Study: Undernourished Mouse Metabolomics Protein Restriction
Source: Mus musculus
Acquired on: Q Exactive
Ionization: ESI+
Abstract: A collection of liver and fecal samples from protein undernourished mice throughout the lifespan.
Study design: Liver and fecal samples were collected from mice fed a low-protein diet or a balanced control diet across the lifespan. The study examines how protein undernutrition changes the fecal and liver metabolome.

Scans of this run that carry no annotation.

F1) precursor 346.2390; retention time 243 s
56.0504/8.4|58.0660/4.6|69.0708/6.3|70.0660/8.0|72.0816/3.0|74.0609/31.5|84.0453/5.1|86.0975/62.4|101.0721/29.3|119.1148/3.1|121.0301/4.0|124.1141/4.1|138.1684/3.2|142.1246/12.1|143.1197/4.4|187.1465/100.0|215.1418/36.1|340.2327/3.1

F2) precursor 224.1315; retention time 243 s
58.0661/14.3|60.0818/8.8|77.0396/2.0|79.0553/22.8|91.0554/23.4|93.0711/68.1|95.0504/5.5|103.0554/4.9|105.0460/2.7|119.0510/7.2|121.0664/23.6|155.9766/2.4|165.0568/35.9|177.9589/2.0|194.7818/1.5|200.9118/1.4|200.9747/3.1|224.1309/100.0

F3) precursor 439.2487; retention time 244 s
70.0661/11.5|72.0818/28.8|84.0817/5.4|86.0976/5.4|91.0555/6.3|112.1131/5.6|119.0505/22.9|120.0541/4.9|120.0822/20.1|147.0460/100.0|148.0494/29.9|157.0780/9.9|203.0834/7.1|204.1045/37.9|205.1078/12.1|292.2060/19.6|293.2084/15.7|439.2474/38.1

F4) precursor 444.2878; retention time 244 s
70.0661/26.8|72.0817/100.0|84.0455/16.9|86.0975/82.4|89.0721/65.0|110.0617/10.6|132.1031/10.2|166.0520/21.5|169.0995/10.0|183.0788/53.5|186.1263/12.7|200.1055/92.4|214.1212/40.5|231.1734/8.1|245.1888/32.2|251.1059/8.7|268.1693/11.2|313.1906/35.8

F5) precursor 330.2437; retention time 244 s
55.0553/6.2|72.0817/100.0|86.0975/3.9|171.1514/34.4|199.1469/20.5|231.1735/3.9

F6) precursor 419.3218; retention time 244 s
57.0709/41.5|58.9750/3.0|70.0662/8.5|71.0865/99.6|72.0818/8.3|80.8811/3.5|84.0817/6.6|85.1023/51.0|86.0976/20.7|120.0828/5.4|127.1499/7.0|149.0254/100.0|159.0932/4.4|163.0994/4.3|276.1997/4.8|314.0481/5.4|339.2318/8.6|362.3457/4.2

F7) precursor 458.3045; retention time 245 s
55.0552/5.9|70.0660/6.9|72.0817/100.0|83.0614/2.9|84.0455/4.1|86.0973/14.5|101.0720/3.6|113.9116/2.5|117.1036/17.2|183.1152/5.2|194.0835/4.2|211.1105/8.0|228.1377/35.2|231.1725/8.0|327.2066/11.6

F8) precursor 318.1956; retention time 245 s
50.0715/4.2|69.0709/8.1|86.0976/100.0|112.0506/5.0|146.0618/9.5|188.0729/36.3|190.0624/5.9|205.0995/22.2

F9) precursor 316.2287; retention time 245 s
69.0707/5.9|85.0295/2.5|86.0975/100.0|109.1026/4.7|132.1039/3.9|157.1356/51.4|185.1310/27.2

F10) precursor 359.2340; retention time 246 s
81.0345/22.0|86.0975/38.4|109.0299/22.1|121.0301/17.8|123.0457/18.0|130.0431/21.3|136.0537/17.7|137.0253/19.1|137.0615/24.6|147.0459/35.4|148.0538/98.6|149.0617/53.1|165.0204/79.1|193.0157/100.0|195.0313/29.1|200.1422/23.3|205.0161/19.2|329.0695/46.3

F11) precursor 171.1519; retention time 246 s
55.0552/18.0|69.0708/4.5|71.9300/3.5|72.0453/85.7|83.0865/28.3|86.0975/10.4|89.0721/80.8|89.9410/6.1|93.0709/3.8|100.1134/3.3|107.0875/3.7|107.9519/5.5|111.0819/6.4|125.0979/3.7|130.9680/9.2|148.9789/13.9|171.1514/100.0

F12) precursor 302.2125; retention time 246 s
69.0709/7.3|75.0563/12.1|81.0707/2.7|86.0975/100.0|132.1038/10.9|143.1198/60.1|171.1150/20.4|189.1265/3.3

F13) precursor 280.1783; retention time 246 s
86.0976/19.6|87.1010/6.8|93.0711/2.2|103.0554/5.7|104.0590/5.1|120.0824/100.0|121.0858/97.2|149.0251/4.6|150.0286/3.4|201.0489/2.1|202.0527/2.5|220.0639/4.4|234.1705/2.8|280.1766/12.6

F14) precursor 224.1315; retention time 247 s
53.0396/2.4|58.0661/11.4|60.0818/7.2|77.0395/4.5|79.0553/23.9|91.0554/20.3|93.0711/62.0|95.0503/5.2|103.0553/2.1|105.0460/2.8|113.9653/5.4|119.0509/9.2|121.0664/25.6|155.9767/3.8|159.9715/2.2|165.0569/39.6|200.9750/3.8|224.1310/100.0

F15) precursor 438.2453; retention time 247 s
70.0658/3.8|72.0817/27.0|84.0816/2.4|86.0975/5.1|91.0554/4.8|119.0506/22.1|120.0826/4.7|129.1044/3.5|147.0460/100.0|185.1667/2.5|203.1205/3.7|204.1044/53.6|221.1306/4.0|274.1942/4.7|275.1783/5.3|292.2057/26.6|395.3690/2.2|438.2441/45.6

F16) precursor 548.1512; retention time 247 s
70.0661/14.1|86.0975/14.7|131.0508/24.4|132.0586/26.0|149.0616/14.4|160.0538/14.1|161.0620/14.9|167.0726/28.6|177.0564/21.3|179.0725/21.9|180.0438/13.8|180.0802/32.9|191.0728/48.3|192.0806/95.2|193.0884/27.8|209.0836/14.5|431.1381/30.2|449.1490/100.0

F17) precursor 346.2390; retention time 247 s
56.0504/8.9|58.0661/3.7|69.0708/9.8|70.0661/5.1|74.0610/36.6|84.0453/6.1|86.0975/100.0|98.0979/3.2|101.0721/14.6|132.1037/7.6|142.1247/12.6|143.1200/4.0|155.9713/2.5|169.1363/3.3|187.1464/82.7|215.1416/52.9|233.1524/9.8|245.1886/3.7

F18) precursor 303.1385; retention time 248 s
86.0975/35.1|87.1009/5.2|132.1038/5.8|137.0615/6.4|143.1194/21.7|144.1234/4.5|171.1148/5.5|186.1176/4.0|189.1042/3.8|201.1417/6.8|212.1088/5.7|228.0914/5.1|229.1365/39.1|243.1154/11.9|257.1316/100.0|259.1473/5.6|285.1258/16.7|303.1380/38.5

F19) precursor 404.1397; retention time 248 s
69.9299/3.9|72.0817/6.8|86.0975/30.1|109.0296/4.8|121.0664/5.6|123.0463/5.5|137.0612/6.4|147.0458/9.5|148.0538/29.2|149.0619/15.9|165.0204/20.7|193.0159/31.0|195.0308/9.7|226.7693/4.8|254.1527/5.5|329.0709/12.2|338.2923/4.7|359.0801/100.0

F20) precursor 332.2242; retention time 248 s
60.0453/20.1|69.0709/5.7|81.0709/4.4|86.0975/100.0|87.0565/8.8|93.0715/2.9|121.1029/5.7|128.1087/8.1|132.1036/8.5|139.1139/6.8|173.1307/89.1|179.0724/3.0|201.1260/41.0|203.1294/10.4|219.1368/5.0|225.0787/6.0|259.1939/5.8|269.1042/4.8

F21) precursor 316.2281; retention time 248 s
69.0709/5.1|86.0975/100.0|132.1036/7.7|157.1356/43.4|185.1310/31.8|203.1430/4.3

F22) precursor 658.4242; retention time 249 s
70.0663/9.3|72.0817/42.5|84.0820/6.9|86.0976/100.0|87.0564/8.7|110.0731/21.1|185.1677/27.5|200.1422/19.4|201.1263/6.5|213.1629/14.0|214.1209/6.0|228.1372/9.2|251.1533/5.9|327.2068/27.4|412.2959/10.3|440.2938/21.6|522.3353/6.2|539.3645/9.9

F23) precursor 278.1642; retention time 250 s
55.0553/8.8|57.0345/9.6|69.0708/25.7|81.0710/7.3|86.0975/15.4|91.0555/6.5|97.0661/100.0|101.0607/11.3|105.0713/9.0|109.0664/7.6|111.0452/6.7|115.0769/87.8|120.0822/14.7|123.0822/9.5|125.0613/18.3|153.0562/6.6|165.0935/7.0|232.1403/6.5

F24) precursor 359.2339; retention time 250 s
81.0346/23.2|86.0975/52.3|109.0299/19.0|121.0663/16.8|130.0431/24.4|136.0538/20.7|137.0251/21.6|137.0616/18.1|147.0461/35.3|148.0538/94.4|149.0254/17.3|149.0618/54.8|165.0205/84.9|193.0157/100.0|195.0316/36.0|200.1423/33.1|205.0159/15.9|329.0696/39.3

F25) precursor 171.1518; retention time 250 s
55.0552/24.5|57.0344/4.0|67.0551/3.6|69.0709/8.3|72.0453/100.0|83.0865/33.6|86.0975/7.0|89.0721/91.4|89.9412/9.1|93.0714/4.5|107.0867/7.0|107.9516/4.2|111.0818/23.7|125.0978/16.0|130.9683/6.4|148.9789/16.1|153.0933/8.0|171.1515/92.8

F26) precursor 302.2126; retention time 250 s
69.0707/2.1|75.0562/5.8|86.0975/100.0|132.1037/14.5|143.1197/62.5|171.1149/24.9|256.1189/8.9

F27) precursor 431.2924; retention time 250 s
55.0552/5.9|70.0660/8.3|72.0817/100.0|74.0610/13.1|84.0455/8.0|86.0975/79.4|87.1010/4.8|101.0724/13.2|128.1087/10.0|132.1043/5.4|157.0783/4.4|173.1308/59.9|201.1263/34.7|203.0843/6.6|216.1045/6.3|231.1731/42.8|300.1949/10.9|308.1176/13.6

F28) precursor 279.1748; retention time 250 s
86.0975/28.3|103.0557/4.7|120.0824/100.0|132.1037/2.1|149.0253/10.8|166.0882/2.2|201.0485/4.4|219.0596/5.7|279.1736/8.3

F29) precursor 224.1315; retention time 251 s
53.0395/3.5|58.0662/13.0|60.0817/8.4|77.0396/2.3|79.0553/24.1|91.0555/14.6|93.0711/69.9|95.0505/6.9|105.0462/3.2|113.9652/1.7|119.0505/6.6|121.0665/23.7|155.9768/3.0|159.9713/3.0|165.0568/38.0|177.9588/1.8|200.9743/3.2|224.1310/100.0

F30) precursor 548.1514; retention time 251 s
70.0661/14.8|86.0975/10.1|131.0507/25.2|132.0588/34.0|160.0540/17.2|161.0613/11.7|167.0724/9.7|177.0569/17.8|179.0725/8.2|180.0805/12.6|191.0729/50.7|192.0806/100.0|193.0880/15.8|239.0582/8.7|357.1018/10.3|399.1113/7.4|431.1392/34.4|449.1499/20.8

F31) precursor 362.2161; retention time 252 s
55.0553/10.4|56.0505/28.2|57.0709/10.4|61.0116/25.9|72.0817/54.4|84.0818/11.7|86.0976/50.9|87.1010/7.5|104.0542/55.3|110.0980/14.6|155.1199/13.1|157.1358/17.9|158.1017/50.4|185.1308/13.6|203.1240/100.0|231.1191/65.6|231.1712/6.9|362.2143/6.2

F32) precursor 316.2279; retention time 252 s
86.0975/100.0|132.1037/6.7|157.1356/53.3|185.1309/33.2|245.1902/3.5

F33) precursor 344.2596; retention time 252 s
55.0552/3.8|69.0708/6.0|72.0817/47.9|85.0295/8.3|86.0975/100.0|95.0867/5.5|119.0871/2.0|185.1672/43.5|199.1824/2.7|213.1625/27.7|227.1778/2.8|245.1891/3.7

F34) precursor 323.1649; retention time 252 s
55.0553/2.1|79.0553/2.8|81.0711/5.9|96.0820/5.8|97.0660/2.2|124.0775/31.9|136.0775/48.0|164.0727/100.0|182.0836/76.0|195.1405/2.1|213.1507/3.4

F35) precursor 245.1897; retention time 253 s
55.0552/10.5|67.0552/2.9|69.0707/3.3|72.0817/100.0|79.0553/6.7|81.0707/4.3|86.0976/47.6|93.0711/6.0|121.1028/13.0|132.1036/5.6|135.1186/3.1|139.1135/4.1|146.1195/40.4|149.0986/2.7|163.1141/4.8|185.1672/2.8|227.1300/4.1|245.1883/9.9

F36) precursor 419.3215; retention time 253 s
57.0709/65.1|70.0661/20.6|71.0865/100.0|72.0816/7.0|81.9640/4.2|85.1023/45.3|86.0974/10.7|127.1497/10.0|143.1202/4.6|149.0253/98.0|201.9631/4.2|212.1027/4.0|263.1423/14.9|267.0685/26.4|268.0745/7.0|299.9542/4.7|319.3580/5.1

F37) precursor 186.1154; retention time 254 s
55.0552/9.7|55.9354/3.4|69.0345/6.1|81.0709/3.1|83.0504/2.6|83.0866/22.1|109.0662/10.8|118.9689/3.6|119.9770/2.3|123.0816/2.9|126.0931/100.0|131.8287/2.0|168.1040/3.5|186.1146/28.2

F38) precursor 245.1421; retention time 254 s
55.0552/12.0|67.0552/4.8|69.0707/4.0|72.0817/100.0|79.0552/3.7|81.0709/3.7|86.0975/43.4|93.0711/7.4|95.0864/2.8|121.1028/14.6|135.1185/4.3|139.1138/6.4|145.1028/4.0|146.1194/43.1|163.1142/8.5|185.1678/3.3|227.1298/4.6|245.1411/23.2

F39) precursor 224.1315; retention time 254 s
53.0394/2.3|58.0660/14.0|60.0817/10.2|77.0394/3.5|79.0552/25.4|91.0554/19.4|93.0711/74.3|95.0503/5.5|103.0554/2.5|105.0458/3.6|113.9654/2.9|119.0507/6.8|121.0664/23.3|144.8775/1.5|155.9769/2.7|159.9716/2.0|165.0567/40.2|224.1308/100.0

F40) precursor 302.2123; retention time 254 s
86.0975/100.0|121.0661/3.3|132.1035/12.5|143.1197/75.9|165.0775/3.2|171.1149/27.4|237.9943/2.1|256.1198/7.0|263.8847/2.2

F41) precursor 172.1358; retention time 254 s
55.0552/11.9|59.0501/6.6|67.0552/86.8|69.0708/4.3|71.0500/4.4|81.0710/9.7|83.0865/7.8|89.9410/4.8|91.0553/4.5|93.0711/3.3|95.0866/9.4|109.1026/100.0|111.0819/3.3|119.0869/8.3|130.9680/4.3|137.0978/4.1|148.9788/8.5|155.1087/10.3

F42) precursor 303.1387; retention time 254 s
86.0975/38.3|87.1008/8.8|132.1041/4.9|137.0614/8.5|143.1196/23.4|144.1233/5.3|171.1148/8.1|180.1035/7.2|187.0889/4.1|201.1412/5.9|212.1098/7.2|228.0912/6.7|229.1364/29.8|240.1035/4.2|243.1157/5.8|257.1315/100.0|285.1273/13.7|303.1372/35.7

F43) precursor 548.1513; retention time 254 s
70.0660/12.2|86.0976/8.5|105.0715/5.9|123.0457/6.0|131.0508/21.4|132.0587/28.7|160.0539/16.7|161.0616/8.2|163.0780/5.9|177.0572/13.8|180.0801/10.1|191.0727/53.9|192.0805/100.0|193.0884/13.2|239.0582/7.3|357.1014/8.0|431.1391/34.7|449.1474/17.5

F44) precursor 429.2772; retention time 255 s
60.0453/2.8|70.0661/100.0|84.0821/3.0|86.0975/22.3|87.0564/2.9|128.1085/3.2|173.1302/7.5|229.1576/68.6|293.9271/2.3|348.8986/2.2|379.4510/2.5|386.6937/2.8

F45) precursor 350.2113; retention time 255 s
69.0710/4.7|86.0975/100.0|115.0408/2.9|120.0822/17.0|157.1356/43.0|166.0877/14.5|185.1308/26.5|232.1283/2.9|237.1268/6.2

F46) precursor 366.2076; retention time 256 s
53.8964/6.0|60.0455/31.7|69.0709/5.5|79.0691/5.4|83.9481/5.7|86.0976/68.8|87.0565/22.5|120.0824/100.0|128.1088/10.1|143.1395/5.8|144.0830/20.0|162.0932/22.5|166.0880/15.9|173.1310/85.1|201.0045/7.7|201.1261/35.4|207.1155/78.6|235.1108/25.2

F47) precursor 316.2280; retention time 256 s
55.0552/2.2|81.0709/5.3|86.0975/100.0|121.1028/2.6|132.1035/4.4|157.1356/55.7|185.1309/38.9|203.1296/2.6|204.1337/2.9|228.8694/2.1|245.1904/5.0

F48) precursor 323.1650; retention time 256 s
74.0416/2.1|79.0550/2.8|81.0584/2.4|81.0710/2.8|96.0818/5.1|124.0773/34.5|136.0776/52.5|164.0727/100.0|182.0835/90.5|223.0529/2.0|240.7879/2.1|309.3134/2.2

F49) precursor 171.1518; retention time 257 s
55.0552/35.7|69.0708/11.0|72.0454/100.0|79.0550/4.0|79.9268/4.0|83.0866/49.3|89.0720/89.5|89.9408/5.6|93.0713/17.1|96.9003/4.2|100.1134/4.4|107.0872/8.9|111.0820/38.0|125.0978/36.5|130.9681/6.5|148.9789/15.5|153.0928/8.1|171.1515/96.3

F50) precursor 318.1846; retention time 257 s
74.0246/6.8|86.0974/10.8|97.0661/2.4|115.0557/2.6|117.0588/2.4|118.0672/2.1|130.0669/21.9|132.0825/54.5|142.0668/8.0|144.0827/41.0|159.0938/100.0|160.0776/3.6|170.0620/17.1|301.1584/54.2|318.1865/6.2

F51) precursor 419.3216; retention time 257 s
57.0708/52.3|70.0661/10.5|71.0865/100.0|72.0817/9.0|84.0820/5.0|85.1022/48.2|86.0977/4.1|113.0730/4.2|119.0633/4.0|127.1494/7.1|149.0253/77.1|151.0462/4.0|161.8768/4.1|267.0689/18.3|268.0739/5.2|389.4748/4.6

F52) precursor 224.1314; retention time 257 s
53.0396/2.2|58.0662/12.7|60.0817/10.1|71.0501/5.0|77.0395/3.8|79.0552/19.5|91.0554/19.4|93.0711/71.1|95.0501/5.1|105.0460/3.8|113.9654/2.9|119.0506/7.8|121.0665/19.8|126.0238/8.2|159.9717/2.2|165.0568/37.5|200.9748/4.5|224.1310/100.0

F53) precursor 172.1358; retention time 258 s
55.0552/10.0|59.0501/5.0|67.0552/76.9|71.0502/4.5|72.0453/3.6|81.0709/8.5|83.0865/6.2|89.9411/5.7|93.0710/4.1|95.0868/8.3|107.9517/4.2|109.1026/100.0|111.0820/3.6|119.0872/6.8|130.9680/6.4|137.0978/5.0|148.9789/11.3|155.1082/12.8

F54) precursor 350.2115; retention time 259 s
86.0975/24.2|115.0409/4.1|120.0824/100.0|130.0662/2.1|157.1356/10.0|164.0738/2.4|166.0883/4.1|181.0878/2.3|185.1317/4.8|191.1204/37.3|219.1152/14.0|279.1731/3.7

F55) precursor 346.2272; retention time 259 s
60.0817/11.6|67.0552/5.8|69.0708/14.5|72.0818/10.4|79.0551/4.4|81.0710/4.7|85.0295/100.0|86.0976/20.6|87.1008/6.2|93.0711/4.8|95.0871/4.5|97.1025/6.9|119.0874/5.7|126.0238/4.3|139.1136/12.0|144.1035/4.9|241.1467/25.9|346.2266/66.8

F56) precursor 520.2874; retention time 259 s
69.0708/7.7|70.0661/5.6|72.0818/3.4|84.0820/5.6|86.0975/100.0|87.0565/6.4|89.0609/3.1|104.0544/3.4|128.1090/4.4|150.0601/13.0|173.1308/34.4|201.1263/19.0|207.0823/7.5|248.9280/3.7|314.2119/7.4|320.1685/14.0|428.1859/3.3

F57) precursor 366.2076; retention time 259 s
60.0454/25.0|70.0297/2.6|86.0975/69.5|87.0564/19.7|120.0823/38.6|128.1087/10.5|144.0831/2.7|162.0934/4.5|166.0885/13.5|173.1307/100.0|201.1258/36.1|207.1157/15.8|235.1100/5.9|279.1748/2.0

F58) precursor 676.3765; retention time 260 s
56.0504/3.4|70.0661/100.0|72.0817/3.6|84.0454/10.5|86.0975/16.2|101.0721/10.0|103.0556/4.1|115.0883/17.9|120.0820/9.7|132.1037/8.4|155.0837/4.6|170.0610/3.8|198.1260/6.4|221.1310/7.3|226.1210/29.0|297.1617/3.8|428.2555/46.0|545.2796/4.3

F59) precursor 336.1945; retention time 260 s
69.0708/5.3|75.0563/6.3|86.0975/70.5|95.0866/4.4|97.0661/13.0|99.0816/4.4|101.0609/11.1|120.0824/100.0|123.0819/5.3|126.0232/5.9|136.0638/6.9|143.1198/71.9|166.0886/25.4|171.1148/20.1|177.1042/27.3|205.0994/7.4|285.1457/4.2|304.3592/4.8

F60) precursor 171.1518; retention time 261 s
55.0552/33.2|62.0478/3.2|67.0553/4.7|69.0709/15.8|72.0453/99.3|83.0865/46.7|89.0720/96.7|89.9407/8.5|93.0710/19.5|107.0869/15.1|111.0819/54.0|125.0978/32.0|130.9680/7.6|148.9796/9.7|153.0931/9.5|171.1513/100.0

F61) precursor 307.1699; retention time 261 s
71.0136/2.6|93.0707/3.3|105.0715/4.1|124.0771/6.3|126.0929/6.5|136.0775/61.1|138.0931/49.0|152.0725/17.1|164.0727/100.0|170.0832/5.7|182.0836/35.5|247.1907/2.9|289.0768/3.6|289.1569/5.6|307.1682/7.6

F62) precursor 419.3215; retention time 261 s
57.0708/62.3|71.0865/100.0|72.0819/4.8|85.1023/59.4|122.0229/4.1|127.1497/5.5|130.0669/4.3|149.0254/85.4|211.1702/3.7|267.0676/5.9|291.1367/4.3

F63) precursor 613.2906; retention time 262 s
70.0661/22.0|86.0973/11.9|119.0872/12.3|126.0235/75.2|145.1033/15.6|157.1033/15.8|159.1190/19.8|185.1347/13.2|208.0663/14.8|209.1346/21.0|213.1669/12.5|227.1458/15.1|319.2448/22.3|337.2570/34.1|462.2729/100.0|480.2839/56.3|498.2940/43.3|516.3038/15.8

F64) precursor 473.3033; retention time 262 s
69.0708/7.4|70.0660/17.7|72.0817/72.4|84.0455/11.3|86.0975/100.0|102.0563/11.1|132.1037/9.0|185.1672/4.3|197.1309/4.3|201.1265/21.4|229.1212/41.1|243.1357/8.2|245.1889/35.9|247.1143/8.9|342.2036/9.3|384.9993/4.1|455.3106/4.8|473.3015/4.5

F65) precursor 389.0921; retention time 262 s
95.0504/10.7|107.0504/9.3|118.0428/24.4|119.0506/11.6|123.0455/12.1|133.0302/12.5|135.0456/11.9|146.0381/41.8|147.0460/29.8|149.0253/11.2|163.0410/35.8|164.0488/65.0|165.0568/19.4|179.0364/16.3|207.0313/27.3|209.0470/92.5|359.0789/9.7|389.0908/100.0

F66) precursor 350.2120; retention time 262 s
86.0975/100.0|97.0662/3.2|120.0824/79.5|132.1034/2.6|157.1356/55.3|166.0884/16.8|185.1311/27.6|191.1203/18.3|219.1158/11.0|279.1731/3.4

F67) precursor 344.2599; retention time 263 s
55.0551/6.1|63.0704/2.7|70.9497/3.4|72.0817/81.8|86.0975/100.0|142.9141/3.7|174.2120/3.5|181.8188/3.7|185.1675/57.0|213.1621/44.2|245.1884/5.0

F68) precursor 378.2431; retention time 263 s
55.0551/4.8|69.0708/5.1|72.0817/42.4|78.9238/2.9|81.0707/3.3|86.0975/100.0|106.0478/2.7|110.0727/9.7|120.0824/26.3|132.0824/4.9|133.9304/2.6|159.0941/6.9|170.0624/9.2|185.1670/35.6|213.1623/20.5|233.1685/13.3|261.1613/6.9|289.1812/2.9

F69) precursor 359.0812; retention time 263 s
86.0975/42.8|87.1008/5.5|103.0555/6.3|107.0507/7.0|119.0506/6.5|121.0298/5.6|131.0508/10.9|135.0455/7.5|136.0536/12.7|137.0615/15.4|147.0459/9.0|149.0251/12.5|149.0612/7.3|165.0206/24.4|193.0153/24.6|195.0316/27.4|199.1830/9.4|359.0802/100.0

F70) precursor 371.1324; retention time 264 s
106.0665/8.5|148.0775/22.3|166.0884/100.0|273.1629/4.6|291.1739/17.4

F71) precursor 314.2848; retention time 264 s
57.0709/6.7|70.9469/2.0|72.0817/2.3|85.0658/11.1|114.0929/7.0|117.0042/2.2|142.1245/100.0|156.1407/5.9|238.0712/2.8|268.1021/3.5|297.2546/2.8|314.2841/83.0

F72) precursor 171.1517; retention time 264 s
54.0164/3.6|55.0552/30.8|69.0708/13.0|72.0453/100.0|83.0866/38.5|89.0720/91.3|89.9410/10.6|91.0403/3.8|93.0712/13.9|100.1134/4.8|107.0869/8.6|111.0820/41.9|125.0977/21.0|132.9050/3.9|148.9787/9.9|153.0927/5.6|167.9761/4.8|171.1514/89.0

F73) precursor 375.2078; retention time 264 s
85.0406/44.8|86.0975/11.8|123.0565/3.5|130.0668/12.4|132.0825/100.0|144.0827/9.1|154.0666/3.8|158.0858/5.5|159.0936/34.0|169.0782/20.1|170.0620/21.8|171.0941/16.6|187.0891/51.9|198.1050/4.6|199.0887/14.2|216.1157/55.8|227.0842/3.4|244.1109/91.0

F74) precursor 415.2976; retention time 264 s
70.0661/8.1|72.0817/40.8|84.0816/4.2|86.0975/100.0|132.1036/4.1|141.1039/5.8|143.1199/7.1|157.1355/15.6|159.0941/3.6|165.0202/3.6|171.1152/8.0|185.1307/9.6|231.1732/10.9|239.1780/4.7|245.1888/18.3|272.1796/4.0|284.2012/7.6|300.1723/4.0
